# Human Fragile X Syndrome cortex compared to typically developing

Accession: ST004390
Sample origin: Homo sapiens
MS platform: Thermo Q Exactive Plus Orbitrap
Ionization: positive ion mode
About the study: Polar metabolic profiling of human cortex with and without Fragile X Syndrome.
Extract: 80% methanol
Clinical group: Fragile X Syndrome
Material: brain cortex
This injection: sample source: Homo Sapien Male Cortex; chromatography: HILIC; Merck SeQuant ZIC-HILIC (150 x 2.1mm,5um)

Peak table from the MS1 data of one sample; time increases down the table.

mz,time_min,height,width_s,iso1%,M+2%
211.126,1.00,3.0e4,32,-,-
157.077,1.00,2.8e4,13,-,-
192.102,1.00,2.7e4,18,-,-
255.232,1.02,4.1e4,63,-,-
176.143,1.02,2.9e4,15,-,-
391.284,1.02,2.6e4,9,-,-
108.056,1.02,2.3e4,22,-,-
235.080,1.05,3.1e4,61,-,-
198.149,1.05,2.8e4,15,-,-
121.029,1.05,2.8e4,28,-,-
177.055,1.05,2.5e4,19,-,-
164.115,1.05,2.2e4,13,-,-
213.123,1.07,2.7e4,25,-,-
246.134,1.07,2.5e4,10,-,-
103.055,1.07,2.4e4,10,-,-
278.038,1.10,1.8e5,6,-,-
130.154,1.10,6.0e4,35,-,-
118.082,1.10,5.3e4,53,-,-
134.060,1.10,4.0e4,16,-,-
170.154,1.10,2.9e4,9,-,-
103.087,1.10,2.8e4,16,-,-
124.112,1.10,2.7e4,41,-,-
183.070,1.10,2.6e4,32,-,-
137.060,1.10,2.3e4,10,-,-
92.037,1.15,4.7e5,12,7,-
130.164,1.15,4.9e4,36,-,-
222.112,1.15,3.9e4,47,-,-
325.154,1.15,3.6e4,41,-,-
167.107,1.15,3.0e4,12,-,-
212.033,1.15,2.8e4,29,-,-
194.137,1.15,1.9e4,9,-,-
203.223,1.17,5.5e4,31,-,-
107.086,1.17,3.6e4,66,-,-
405.199,1.17,3.4e4,50,-,-
151.075,1.17,2.9e4,13,-,-
226.107,1.17,2.5e4,12,-,-
172.112,1.19,5.5e5,6,-,-
435.167,1.19,2.8e5,6,-,-
423.130,1.19,1.3e5,19,-,-
183.095,1.19,1.3e5,6,-,-
437.164,1.19,1.3e5,10,-,-
458.384,1.19,1.0e5,9,-,-
327.073,1.19,5.6e4,15,-,-
371.081,1.19,4.7e4,19,-,-
184.189,1.19,4.5e4,25,-,-
266.284,1.19,4.2e4,28,-,-
261.131,1.19,3.8e4,16,-,-
163.087,1.19,3.1e4,31,-,-
133.086,1.19,2.8e4,9,-,-
148.087,1.19,2.7e4,18,-,-
155.070,1.19,2.0e4,12,-,-
103.956,1.22,6.2e5,6,-,-
74.072,1.22,4.8e5,9,-,-
168.069,1.22,3.4e5,23,-,-
105.954,1.22,3.0e5,6,-,-
156.158,1.22,2.5e5,15,-,-
224.914,1.22,2.0e5,13,-,-
226.913,1.22,1.7e5,16,-,-
73.077,1.22,1.5e5,9,-,-
232.040,1.22,1.2e5,6,-,-
121.966,1.22,1.2e5,9,-,-
292.073,1.22,4.8e4,15,-,-
206.025,1.22,4.8e4,22,-,-
114.071,1.22,4.5e4,16,-,-
160.170,1.22,3.5e4,20,-,-
167.082,1.22,3.5e4,13,-,-
82.014,1.22,3.2e4,31,-,-
148.112,1.22,2.9e4,12,-,-
146.154,1.22,2.2e4,9,-,-
92.058,1.24,3.2e4,26,-,-
128.046,1.24,3.0e4,19,-,-
186.124,1.24,2.9e4,29,-,-
144.066,1.24,2.8e4,9,-,-
235.169,1.24,2.6e4,12,-,-
236.164,1.24,2.5e4,12,-,-
181.122,1.24,2.5e4,10,-,-
134.118,1.24,2.5e4,42,-,-
237.196,1.27,4.4e4,26,-,-
148.097,1.27,4.3e4,28,-,-
124.039,1.27,3.0e4,23,-,-
235.205,1.27,2.5e4,16,-,-
121.065,1.27,2.4e4,26,-,-
195.113,1.27,2.3e4,6,-,-
131.156,1.29,4.5e4,31,-,-
217.107,1.29,4.1e4,7,-,-
174.091,1.29,3.0e4,7,-,-
181.060,1.29,2.8e4,19,-,-
92.037,1.32,4.4e5,98,-,-
120.066,1.32,3.5e4,39,-,-
536.165,1.32,3.2e4,47,-,-
212.086,1.34,7.6e4,25,-,-
887.564,1.39,4.8e5,10,56,-
651.535,1.39,2.4e5,10,55,-
625.519,1.39,2.2e5,10,44,-
890.637,1.39,2.1e5,9,62,-
603.534,1.39,2.0e5,10,-,-
92.949,1.39,1.9e5,7,-,-
736.542,1.39,1.8e5,6,52,-
614.441,1.39,1.3e5,6,-,-
792.604,1.39,1.1e5,7,-,-
